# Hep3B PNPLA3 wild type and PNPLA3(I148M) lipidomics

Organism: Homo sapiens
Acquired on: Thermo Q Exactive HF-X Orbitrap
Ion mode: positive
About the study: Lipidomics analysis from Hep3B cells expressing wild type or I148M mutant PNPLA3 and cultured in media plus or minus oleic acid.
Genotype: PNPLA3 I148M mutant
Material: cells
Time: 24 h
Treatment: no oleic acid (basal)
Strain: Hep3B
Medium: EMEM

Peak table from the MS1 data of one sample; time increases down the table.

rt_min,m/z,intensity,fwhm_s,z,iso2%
0.87,261.1307,3.9e6,8,1,-
0.87,226.9513,2.8e6,5,-,-
0.87,258.1099,9.4e5,7,-,-
0.87,305.1568,8.4e5,8,1,-
0.89,414.3363,2.0e6,7,1,-
0.89,231.1201,1.2e6,6,1,-
0.89,256.1752,7.9e5,13,1,-
0.90,213.1095,9.8e5,6,1,-
0.90,245.1358,9.5e5,6,-,-
0.92,760.5801,1.0e6,6,1,-
0.92,259.1514,8.8e5,7,-,-
0.93,215.1253,5.7e6,6,1,-
0.93,271.1513,1.9e6,6,1,-
0.93,401.3264,1.4e6,8,2,-
0.93,241.1044,6.7e5,6,-,-
0.93,732.5468,6.6e5,21,1,-
0.93,209.2011,6.6e5,6,-,-
0.95,257.1357,2.4e6,6,1,4
0.95,233.0783,1.8e6,6,1,-
0.95,239.1487,1.2e6,14,1,-
0.95,400.3188,1.0e6,6,2,-
0.95,284.1180,8.7e5,8,1,-
0.95,431.0945,7.5e5,7,1,-
0.95,212.1491,6.4e5,12,-,-
0.97,398.3414,6.6e6,8,1,3
0.97,251.1851,4.4e6,8,1,-
0.97,331.2087,3.3e6,6,1,-
0.97,225.1385,1.8e6,8,1,-
0.97,315.1775,1.6e6,7,1,19
0.97,229.1409,1.5e6,7,-,-
0.97,309.2267,1.2e6,7,-,-
0.97,315.0837,8.8e5,7,-,-
0.97,448.2327,6.5e5,10,1,-
0.98,322.1857,2.3e6,7,1,-
0.98,277.1280,1.7e6,7,1,-
0.98,439.3527,1.3e6,7,1,-
0.98,294.1544,1.2e6,7,-,-
0.98,326.2534,7.3e5,7,-,-
0.98,224.1855,6.2e5,8,-,-
0.98,244.1905,6.0e5,8,-,-
0.98,310.2220,6.0e5,8,-,-
1.00,207.1590,9.1e5,8,-,-
1.00,232.1905,6.0e5,7,-,-
1.01,261.1095,6.5e6,7,1,-
1.01,273.0907,9.8e5,7,1,-
1.01,259.1227,8.9e5,8,1,-
1.01,429.1905,7.0e5,8,1,-
1.04,228.1956,1.3e6,9,1,-
1.07,317.1356,1.5e6,10,-,-
1.07,357.9557,7.6e5,8,-,-
1.09,365.3159,1.0e6,11,1,-
1.11,340.2114,1.6e6,9,1,-
1.11,294.2272,1.6e6,9,-,-
1.11,366.2845,8.3e5,9,1,-
1.11,277.1430,8.1e5,9,-,-
1.11,503.3108,6.4e5,9,1,-
1.12,281.1380,4.2e6,9,-,-
1.12,488.2995,3.2e6,9,1,6
1.12,338.2532,2.8e6,9,1,-
1.12,322.2584,1.1e6,8,1,-
1.12,338.1958,8.4e5,9,-,-
1.12,504.2762,6.4e5,11,1,-
1.14,299.1825,2.7e6,7,1,-
1.14,544.3628,1.4e6,10,1,-
1.14,343.2088,1.2e6,10,-,-
1.14,473.2639,9.1e5,10,1,-
1.14,321.2269,8.9e5,9,-,-
1.14,277.2007,7.5e5,7,-,-
1.14,295.1173,6.2e5,8,-,-
1.15,488.2639,6.8e6,9,1,6
1.15,474.2845,4.2e6,9,1,6
1.15,514.3159,1.9e6,9,1,-
1.15,315.1216,1.2e6,10,-,-
1.17,446.2532,1.8e6,9,1,-
1.18,360.1800,3.1e6,9,1,-
1.18,225.1959,1.5e6,7,1,-
1.18,353.0781,7.4e5,9,1,-
1.18,282.1413,6.7e5,10,-,-
1.20,274.2739,3.6e6,286,1,-
1.20,332.1488,2.3e6,10,1,-
1.20,331.2487,8.8e5,9,-,-
1.22,337.1042,7.8e6,9,1,3
1.22,230.1901,7.4e5,5,-,-
1.23,343.2951,1.9e6,8,1,-
1.25,288.2894,2.8e6,10,1,-
1.25,240.2320,7.3e5,9,-,-
1.28,313.3210,4.7e6,10,1,2
1.30,272.2581,8.7e5,9,1,-
1.30,214.2528,7.8e5,6,1,-
1.39,306.2635,4.9e6,7,1,2
1.39,289.2370,6.0e5,8,1,-
1.41,230.2477,1.6e6,7,1,-
1.41,785.6505,1.1e6,5,1,12
1.41,250.1588,6.5e5,5,1,-
1.42,389.2148,1.2e6,10,-,-
1.47,388.2114,4.8e6,10,-,-
1.49,360.1801,3.1e6,10,1,4
1.49,288.2530,2.6e6,11,1,-
1.49,343.1536,2.2e6,10,1,4
1.49,381.1094,1.0e6,10,-,-
1.49,387.1909,7.8e5,10,1,-
1.52,430.3474,7.3e5,12,2,-
1.54,232.1119,6.6e5,7,1,-
1.54,542.3238,6.4e5,8,1,-
1.55,298.2738,1.1e6,8,1,-
1.55,280.2632,9.6e5,8,1,-
1.55,291.2315,8.2e5,13,-,-
1.58,267.1718,2.9e6,10,1,-
1.60,324.2167,2.7e6,11,1,3
1.60,579.2925,8.6e5,10,-,-
1.62,385.2733,6.2e5,7,1,-
1.63,399.2503,1.7e6,12,1,-
1.63,371.3264,6.5e5,9,1,-
1.65,279.1589,7.1e6,10,1,2
1.65,317.1147,1.3e6,10,1,7
1.66,316.3208,6.2e5,13,1,-
1.68,301.1408,5.1e6,10,1,-
1.68,342.1673,1.3e6,10,1,-
1.74,468.3082,6.4e6,8,1,5
1.79,468.3891,9.0e5,51,1,6
1.79,568.3395,8.9e5,12,1,10
1.80,393.3289,6.7e5,11,2,-
1.82,512.4154,1.3e6,46,1,6
1.82,526.2925,7.6e5,7,1,-
1.87,544.3395,1.9e6,12,1,7
1.90,452.2768,9.6e5,7,1,-
1.91,332.3308,1.7e6,11,1,-
1.91,502.2925,1.6e6,7,1,8
1.93,520.3396,1.4e6,20,1,6
2.02,760.5810,1.0e6,7,1,-
2.09,482.3240,2.6e6,9,1,5
2.09,746.5617,8.9e5,119,1,-
2.10,316.2844,9.7e5,12,1,-
2.13,326.3779,1.1e6,14,1,-
2.18,330.3364,7.5e5,11,1,-
2.21,339.2892,1.3e6,9,1,-
2.24,508.3397,1.3e6,11,1,5
2.24,702.5357,1.3e6,67,1,11
2.26,302.3051,1.7e6,11,1,-
2.26,615.4868,7.0e5,87,-,-
2.43,530.3484,6.2e5,15,1,-
2.46,688.5203,9.2e5,364,1,12
2.46,394.3525,7.8e5,26,1,-
2.48,482.4048,1.8e6,69,1,-
2.48,350.3261,1.1e6,18,1,-
2.49,644.4939,1.4e6,16,1,9
2.49,438.3787,1.1e6,34,-,-
2.51,400.3418,5.2e6,7,1,5
2.52,600.4677,2.1e6,17,1,12
2.54,311.2555,7.3e5,21,1,-
2.55,556.4415,2.5e6,16,1,6
2.55,499.5887,8.1e5,8,-,-
2.55,493.1216,7.6e5,8,-,-
2.57,478.3288,7.4e5,10,1,-
2.58,991.6710,7.5e5,6,1,-
2.60,512.4154,3.1e6,15,1,-
2.60,429.2608,1.5e6,8,1,-
2.60,534.2950,1.4e6,8,1,-
2.60,502.3470,7.0e5,8,-,-
2.61,229.6741,1.2e6,200,2,-
2.63,313.2734,1.5e6,6,1,-
2.63,476.2744,1.3e6,6,1,-
2.63,628.4990,1.3e6,96,-,-
2.63,496.4201,1.3e6,86,-,-
2.63,452.3943,7.9e5,63,-,-
2.64,468.3892,3.1e6,15,1,5
2.66,540.4468,1.5e6,84,1,-
2.67,424.3629,2.0e6,14,1,41
2.69,648.4229,6.5e5,19,1,-
2.70,584.4729,1.4e6,108,-,-
2.70,492.3890,8.8e5,13,1,-
2.72,544.3369,3.6e6,10,1,5
2.72,469.3132,2.7e6,14,1,-
2.72,380.3367,1.6e6,13,1,-
2.72,672.5250,1.1e6,76,1,-
2.72,363.3101,1.0e6,10,1,-
2.72,567.3551,8.7e5,9,1,-
2.72,550.3746,7.6e5,10,-,-
2.72,681.3426,6.8e5,21,-,-
2.72,532.9767,6.1e5,12,-,-
2.73,716.5513,8.3e5,68,-,-
2.75,529.3610,8.6e5,15,-,-
2.75,525.8592,7.1e5,13,-,-
2.76,594.3765,8.7e5,22,1,-
2.76,336.3106,6.3e5,13,1,-
2.78,486.3456,9.5e5,6,-,-
2.78,502.2895,8.2e5,9,1,-
2.78,509.3340,6.4e5,7,1,-
2.78,339.2891,6.3e5,9,1,-
2.79,360.3621,1.2e6,13,1,-
2.87,420.3318,1.1e6,15,1,-
2.90,650.4385,8.1e5,12,1,8
2.92,654.3317,1.7e6,10,1,10
2.92,637.3051,1.6e6,9,1,8
2.92,682.3660,6.1e5,20,1,-
3.05,480.3448,1.7e6,13,1,-
3.05,603.4969,1.3e6,16,2,-
3.13,622.4078,8.8e5,25,1,9
3.16,482.3608,2.1e6,12,1,6
3.21,510.3556,7.5e6,11,1,5
3.21,408.2930,3.9e6,10,1,4
3.21,470.2149,9.9e5,10,1,49
3.27,468.3085,7.7e5,7,1,-
3.30,358.3678,6.0e5,12,1,-
3.31,508.3764,7.1e5,13,1,-
3.31,666.4340,6.3e5,10,1,9
3.33,536.3712,1.2e6,12,1,6
3.46,554.1761,1.5e6,7,1,31
3.46,371.1012,9.7e5,7,1,15
3.67,546.3529,6.0e5,9,-,-
3.70,716.5515,9.7e5,55,1,9
3.74,672.5255,1.5e6,24,1,10
3.81,628.4993,2.2e6,21,1,8
3.81,651.4424,2.0e6,26,-,-
3.82,428.3730,1.2e6,10,1,-
3.82,353.2660,8.9e5,7,-,-
3.85,650.4389,5.6e6,26,-,-
3.87,584.4731,3.1e6,18,1,7
3.93,540.4469,3.7e6,17,1,6
3.93,677.4579,6.7e5,21,-,-
3.96,527.8989,8.4e5,13,-,-
3.97,676.4546,1.8e6,20,-,-
3.97,530.3790,6.6e5,9,1,-
3.99,496.4206,3.8e6,15,1,6
3.99,506.3598,6.3e5,7,1,-
4.00,562.3265,1.2e6,8,1,9
4.02,520.8783,8.9e5,13,-,-
4.04,341.3048,1.5e6,8,1,-
4.04,352.2455,6.2e5,30,1,-
4.04,464.3139,6.1e5,8,1,-
4.05,379.2816,2.3e6,7,1,-
4.05,452.3943,2.2e6,16,1,-
4.05,504.3060,2.0e6,8,1,-
4.05,743.5602,5.9e5,6,1,-
4.09,550.3866,7.5e6,13,1,-
4.13,408.3681,1.6e6,15,1,-
4.14,391.3413,7.3e5,14,1,-
4.16,508.3398,1.9e6,9,1,-
4.22,364.3419,6.1e5,14,1,-
4.51,431.3844,1.9e6,14,1,4
4.51,226.1801,1.6e6,14,1,-
4.53,430.3639,3.7e6,14,1,4
4.53,228.1958,2.1e6,14,1,-
4.53,408.3083,1.7e6,14,1,-
4.53,538.3867,1.1e6,14,1,5
4.53,209.1536,6.8e5,15,1,-
4.53,424.2822,6.2e5,8,1,-
4.74,508.3761,1.1e6,19,1,-
4.80,466.3292,6.7e5,8,1,-
4.80,678.4701,6.7e5,28,1,-
4.91,628.1946,1.9e6,6,1,40
4.91,510.3918,1.4e6,16,-,-
4.96,538.3866,2.4e6,13,1,5
4.99,228.1958,1.9e6,13,1,-
4.99,226.1801,7.3e5,14,1,-
5.00,430.3638,2.1e6,13,1,4
5.00,431.3843,1.1e6,14,1,-
5.00,244.1907,1.1e6,13,1,-
5.00,408.3082,8.7e5,13,1,-
5.13,725.6875,6.9e5,23,1,-
5.33,284.2947,8.8e5,11,1,-
5.36,719.6491,6.0e5,34,-,-
5.38,429.2104,1.0e6,13,1,9
5.46,746.6713,9.5e5,4,-,-
5.55,745.6565,5.0e6,6,-,-
5.55,723.6009,3.6e6,37,1,12
5.55,746.6691,2.0e6,6,1,-
5.56,725.6874,8.9e5,6,1,-
5.64,436.3248,1.6e6,18,-,-
5.64,464.3732,1.0e6,15,-,-
5.66,450.3573,1.8e6,16,1,-
5.71,435.3214,5.0e6,18,-,-
5.71,437.3450,2.7e6,16,-,-
5.71,464.3367,2.4e6,16,-,-
5.71,868.6451,7.0e5,11,2,-
5.75,465.3403,8.1e5,15,-,-
5.77,819.5163,5.1e6,13,1,19
5.77,209.0807,2.6e6,13,1,-
5.77,279.1588,2.3e6,13,1,-
5.77,408.3104,6.3e5,11,1,-
5.79,520.4357,1.2e6,15,1,8
5.94,393.2976,1.7e6,8,1,-
5.99,578.4180,9.5e5,17,-,-
6.05,552.4023,3.0e6,15,1,5
6.07,536.3709,7.3e5,8,1,-
6.11,510.3553,9.6e5,7,1,-
6.17,605.4094,6.7e5,7,1,-
6.20,683.6081,1.8e6,28,1,14
6.20,747.6783,1.3e6,28,1,-
6.20,718.6458,1.2e6,31,-,-
6.22,745.6564,7.5e6,26,1,-
6.22,723.6008,6.8e6,24,1,13
6.22,665.5976,1.9e6,28,1,13
6.22,699.6034,1.4e6,22,1,-
6.22,739.5736,1.0e6,27,1,17
6.22,759.6720,6.9e5,16,-,-
6.23,725.6875,1.8e6,19,1,12
6.23,926.6877,7.3e5,8,2,-
6.28,367.3357,1.1e6,8,1,-
6.28,571.4609,8.6e5,317,-,-
6.36,401.3413,9.9e5,8,1,-
6.39,955.7092,7.4e5,8,2,-
6.40,702.2140,2.9e6,6,1,49
6.40,729.2246,8.9e5,6,1,44
6.40,643.1507,6.5e5,8,3,-
6.48,702.5363,1.5e6,274,-,-
6.48,527.4347,7.6e5,247,-,-
6.53,723.6008,8.1e6,77,1,14
6.53,614.4837,2.3e6,252,1,10
6.53,482.4049,1.8e6,378,-,-
6.53,438.3788,8.9e5,241,1,-
6.55,666.6011,1.2e6,74,1,-
6.55,759.6720,7.6e5,41,-,-
6.55,662.4975,7.5e5,7,3,-
6.55,790.5886,6.8e5,77,-,-
6.55,984.7293,6.7e5,7,2,-
6.55,703.5399,6.2e5,67,1,-
6.58,703.6280,5.2e6,76,-,-
6.58,526.4312,2.5e6,390,-,-
6.58,570.4575,2.4e6,273,-,-
6.58,658.5098,2.1e6,256,-,-
6.58,725.6874,1.8e6,34,-,-
6.58,699.6034,1.8e6,77,-,-
6.58,739.5734,1.3e6,40,1,-
6.59,683.6568,1.2e6,74,-,-
6.62,726.6885,8.2e5,32,-,-
6.65,704.6334,1.6e6,75,-,-
6.69,1013.7505,6.2e5,7,2,-
6.70,681.8448,6.3e5,8,3,-
6.76,494.3602,2.2e6,7,1,-
6.84,701.1925,6.7e5,8,3,-
6.89,538.4232,1.5e6,15,1,-
6.89,482.3240,1.0e6,37,1,-
6.92,463.3532,1.2e6,26,1,-
6.99,720.5411,6.5e5,6,3,-
7.01,859.6057,8.9e5,21,-,-
7.05,457.2713,1.3e6,37,1,-
7.08,441.2974,4.9e6,37,1,5
7.08,419.3154,4.9e6,26,1,-
7.08,464.3734,1.3e6,35,1,5
7.08,760.6922,7.4e5,54,1,-
7.10,747.6781,1.2e6,74,-,-
7.13,729.6501,1.3e6,33,1,19
7.13,700.6067,9.2e5,77,-,-
7.13,352.2456,6.7e5,9,1,-
7.14,682.6536,5.1e6,75,-,-
7.14,665.5976,2.5e6,74,-,-
7.14,683.6082,2.2e6,74,1,-
7.14,718.6459,1.7e6,73,1,-
7.26,338.3415,2.2e6,10,1,-
7.26,492.4024,8.3e5,12,-,-
7.26,360.3233,7.4e5,11,1,-
7.28,470.4202,8.4e5,11,1,-
7.36,217.1046,6.4e5,202,-,-
7.37,647.5121,7.4e5,12,1,-
7.42,344.2946,9.3e5,7,1,-
7.42,729.6502,9.1e5,50,1,-
7.45,776.2322,2.0e6,6,1,62
7.45,803.2426,7.9e5,5,1,59
7.49,884.5433,7.8e6,6,1,17
7.49,385.2734,4.6e6,6,1,3
7.49,867.5169,1.5e6,6,1,16
7.49,889.4990,9.2e5,6,1,18
7.51,722.5330,6.3e5,12,-,-
7.54,772.5484,8.5e5,12,1,-
7.60,606.4491,2.6e6,13,1,8
7.60,673.5278,2.4e6,11,1,10
7.60,564.4022,2.1e6,7,1,7
7.60,810.5275,2.1e6,6,1,14
7.60,311.2578,9.6e5,13,1,-
7.62,746.6612,3.1e6,51,-,-
7.66,650.4754,2.6e6,17,1,9
7.68,814.5590,1.3e6,14,1,-
7.74,538.3867,1.6e6,6,1,7
7.75,580.4337,1.1e6,12,1,8
7.92,836.5438,7.7e5,23,1,-
8.13,661.5278,1.4e6,12,1,-
8.25,822.5642,1.1e6,15,1,-
8.29,886.5586,1.0e6,6,1,15
8.29,722.5330,6.1e5,13,1,-
8.34,824.5796,1.5e6,36,1,-
8.35,852.5537,1.3e6,13,1,-
8.38,676.4911,4.1e6,22,1,11
8.38,798.5640,3.6e6,22,1,29
8.40,874.5435,1.2e6,5,1,14
8.40,776.5775,1.0e6,17,1,13
8.40,719.5701,9.7e5,16,1,-
8.40,772.5489,9.5e5,19,1,-
8.40,597.4876,9.5e5,6,1,-
8.43,774.5632,7.9e5,16,1,-
8.49,664.4909,1.2e6,17,-,-
8.49,687.5434,1.2e6,19,1,8
8.50,522.3918,8.8e5,9,1,-
8.54,774.5039,1.0e6,11,1,-
8.54,755.5314,7.3e5,12,-,-
8.55,850.2508,1.7e6,5,1,60
8.55,877.2614,5.9e5,5,1,58
8.61,717.5539,3.3e6,11,1,-
8.61,469.3650,1.4e6,6,1,-
8.61,271.1514,7.5e5,181,1,-
